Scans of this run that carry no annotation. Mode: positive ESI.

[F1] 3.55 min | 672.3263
268.0966;100 / 269.0999;15 / 286.1071;42 / 287.1103;6 / 314.1382;40 / 315.1414;7

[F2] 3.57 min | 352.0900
80.9480;6 / 90.9769;6 / 158.9645;3 / 170.1394;1 / 230.1404;3 / 268.0973;5 / 286.1068;1 / 305.0793;3 / 314.0860;4 / 316.0853;1 /
319.0957;6 / 328.1020;5 / 333.1123;28 / 334.1052;9 / 335.1073;1 / 342.1179;11 / 352.0914;100

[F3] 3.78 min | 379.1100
90.9769;15 / 107.9675;4 / 142.9385;26 / 311.1257;100 / 312.1287;8 / 337.1037;67 / 338.1082;25

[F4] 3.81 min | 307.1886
67.0586;5 / 81.0701;6 / 90.9768;28 / 107.9669;8 / 232.7538;7 / 307.1879;100

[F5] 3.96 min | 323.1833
66.0104;9 / 80.9479;15 / 87.0440;13 / 115.0755;12 / 128.9542;12 / 130.1033;9 / 189.9280;10 / 277.1779;20 / 323.1833;100

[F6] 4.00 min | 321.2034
52.9175;5 / 53.9252;5 / 63.8937;6 / 121.1017;6 / 135.0038;6 / 275.1994;11 / 321.2039;100

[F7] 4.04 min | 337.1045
80.9479;1 / 337.1039;100

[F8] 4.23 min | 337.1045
90.9765;1 / 337.1043;100

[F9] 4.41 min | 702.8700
90.9768;57 / 125.9259;5 / 158.9637;50 / 184.0730;30 / 198.1960;5 / 226.9517;100 / 356.0399;5 / 362.9240;8 / 665.8594;6

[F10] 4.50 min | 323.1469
55.0547;5 / 69.0703;9 / 80.9478;4 / 81.0701;9 / 83.0854;6 / 85.0085;4 / 85.0653;6 / 87.0440;9 / 89.0601;5 / 95.0858;7 /
97.0649;7 / 97.1012;5 / 107.0854;7 / 121.1015;5 / 128.9537;10 / 163.1486;5 / 287.2374;7 / 305.2478;11 / 323.1467;100

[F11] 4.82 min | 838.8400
90.9770;28 / 92.8860;4 / 147.8954;5 / 158.9646;47 / 178.2189;5 / 226.9519;100 / 240.9186;5 / 302.7778;5 / 430.9143;5

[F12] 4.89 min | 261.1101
83.9123;4 / 85.0650;4 / 87.0442;30 / 90.9766;5 / 101.0598;23 / 186.1122;6 / 200.1279;6 / 243.7256;6 / 261.1082;100

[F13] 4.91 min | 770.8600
90.9768;54 / 158.9645;61 / 186.7902;4 / 226.9520;100 / 250.7993;4 / 362.9276;16 / 413.1806;4

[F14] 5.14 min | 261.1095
75.9212;6 / 80.9481;13 / 85.0649;11 / 87.0444;72 / 90.9764;12 / 101.0598;42 / 103.0008;8 / 186.1133;11 / 261.1076;100

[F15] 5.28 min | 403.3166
80.9481;5 / 83.0859;3 / 90.9766;10 / 95.0856;3 / 129.0190;3 / 200.8616;3 / 283.2646;5 / 290.2929;3 / 403.3159;100

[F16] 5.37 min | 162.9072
90.9766;10 / 105.0337;100 / 106.0371;8 / 113.9639;8 / 116.0708;6 / 123.0118;3 / 131.9746;5 / 135.0031;2

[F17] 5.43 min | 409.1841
55.0548;5 / 57.0704;43 / 58.0739;2 / 59.9908;20 / 89.0422;5 / 116.0530;77 / 117.0568;4 / 172.1157;100 / 173.1192;10 / 204.0879;21 /
205.0916;2

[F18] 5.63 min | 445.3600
54.0150;6 / 60.9658;6 / 73.0288;10 / 107.9670;14 / 119.0854;15 / 132.8978;7 / 160.9816;7 / 180.0041;7 / 221.1610;8 / 313.0455;7 /
381.3378;7 / 445.3622;100

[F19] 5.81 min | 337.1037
57.0705;12 / 71.0860;6 / 99.0442;6 / 106.8544;5 / 319.2231;7 / 337.1013;100

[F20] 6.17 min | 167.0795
84.0445;3 / 87.0442;12 / 124.0870;100 / 125.0709;9 / 125.0814;10 / 125.0904;8 / 150.0663;3 / 167.0798;25

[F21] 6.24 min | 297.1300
82.9839;5 / 87.0441;26 / 131.0845;5 / 135.9159;6 / 141.8692;6 / 161.0177;10 / 297.1306;100

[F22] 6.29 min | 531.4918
90.9767;42 / 114.0508;6 / 158.9637;11 / 226.9502;25 / 360.9543;8 / 531.4888;100

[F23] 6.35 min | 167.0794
87.0442;26 / 124.0871;100 / 125.0709;8 / 125.0820;11 / 125.0904;13 / 148.0866;2 / 150.0661;2 / 167.0797;37

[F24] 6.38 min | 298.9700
83.0121;3 / 87.0445;5 / 89.0600;6 / 90.9767;25 / 133.0860;4 / 135.0032;16 / 162.9979;100 / 184.8894;11 / 230.9867;5 / 278.3318;3

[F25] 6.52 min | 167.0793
84.0447;2 / 87.0442;47 / 109.0760;2 / 124.0870;100 / 125.0713;10 / 125.0823;14 / 125.0905;7 / 148.0872;2 / 149.0714;2 / 167.0795;40

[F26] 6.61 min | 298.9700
89.0597;7 / 90.9767;25 / 115.8629;2 / 135.0030;18 / 162.9979;100 / 164.0010;4 / 184.8890;14 / 195.9784;3 / 265.2171;4

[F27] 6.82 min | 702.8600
90.9768;46 / 158.9641;51 / 226.9518;100 / 230.0738;4 / 297.8166;5 / 362.9276;6 / 402.7932;4

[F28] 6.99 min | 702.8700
59.0494;4 / 66.9036;3 / 90.9767;48 / 94.8855;3 / 152.1470;3 / 158.9643;59 / 226.9521;100 / 227.9549;4 / 362.9264;18 / 386.0936;3

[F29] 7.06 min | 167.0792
69.0450;2 / 84.0445;3 / 87.0442;48 / 88.0473;2 / 109.0759;3 / 124.0870;100 / 125.0710;11 / 125.0821;14 / 125.0906;10 / 148.0874;2 /
167.0796;29

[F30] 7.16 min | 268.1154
73.0286;4 / 87.0441;59 / 90.9767;66 / 98.9842;6 / 101.0598;69 / 132.9871;5 / 158.9642;14 / 172.0969;70 / 173.1007;7 / 186.1125;100 /
187.1163;10 / 194.0783;5 / 208.0947;5 / 268.1162;20

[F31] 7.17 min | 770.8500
84.9239;4 / 90.9766;52 / 108.1217;4 / 118.0238;4 / 158.9641;62 / 226.9517;100 / 272.0437;5 / 311.1878;4 / 362.9273;16 / 513.3340;4

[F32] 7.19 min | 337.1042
55.0158;1 / 65.9632;1 / 76.8993;1 / 87.0439;1 / 90.9768;5 / 109.1247;1 / 118.8842;1 / 132.9872;1 / 158.9637;3 / 226.9525;1 /
291.1257;1 / 337.1040;100

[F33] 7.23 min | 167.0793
84.0446;4 / 87.0442;72 / 88.0474;6 / 109.0762;4 / 124.0870;100 / 125.0713;8 / 125.0823;17 / 125.0906;7 / 148.0873;4 / 167.0794;52

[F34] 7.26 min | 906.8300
58.9552;4 / 77.0127;5 / 90.9767;24 / 94.1097;5 / 158.9643;44 / 226.9519;100 / 264.7076;5 / 430.9070;7 / 862.6037;7

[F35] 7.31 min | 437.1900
90.9768;8 / 98.0831;6 / 106.8899;6 / 148.9822;29 / 159.1502;6 / 169.8690;8 / 177.1427;6 / 286.8891;7 / 433.0607;7 / 437.1924;100

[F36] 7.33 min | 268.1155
73.0287;4 / 87.0442;50 / 90.9767;68 / 98.9842;4 / 101.0598;64 / 102.0632;4 / 132.9871;4 / 158.9641;15 / 172.0970;64 / 173.1008;6 /
186.1126;100 / 187.1161;11 / 194.0791;5 / 208.0944;5 / 268.1160;23

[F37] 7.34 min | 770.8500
54.9203;3 / 88.9493;3 / 89.0384;3 / 90.0511;3 / 90.9766;48 / 158.9643;68 / 226.9518;100 / 362.9276;18 / 597.0796;3 / 729.6325;4

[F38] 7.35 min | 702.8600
59.0496;3 / 87.0443;4 / 90.9767;54 / 158.9642;58 / 226.9518;100 / 227.9554;2 / 294.9400;3 / 362.9283;15 / 430.9157;2 / 696.3341;2

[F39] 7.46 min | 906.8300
72.0761;5 / 90.9768;53 / 95.0036;7 / 98.0665;5 / 158.9642;49 / 226.9522;100 / 264.8631;7 / 358.1460;7 / 404.0532;6 / 726.8065;7

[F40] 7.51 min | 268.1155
73.0287;3 / 87.0442;46 / 90.9767;63 / 98.9845;7 / 101.0598;55 / 158.9644;17 / 172.0970;70 / 173.1010;7 / 186.1127;100 / 187.1169;10 /
194.0786;5 / 208.0952;5 / 268.1161;25

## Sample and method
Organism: Homo sapiens
Mass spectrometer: Q Exactive
This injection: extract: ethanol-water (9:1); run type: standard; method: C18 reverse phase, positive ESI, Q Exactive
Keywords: SEED, untargeted metabolomics, fecal
Accession: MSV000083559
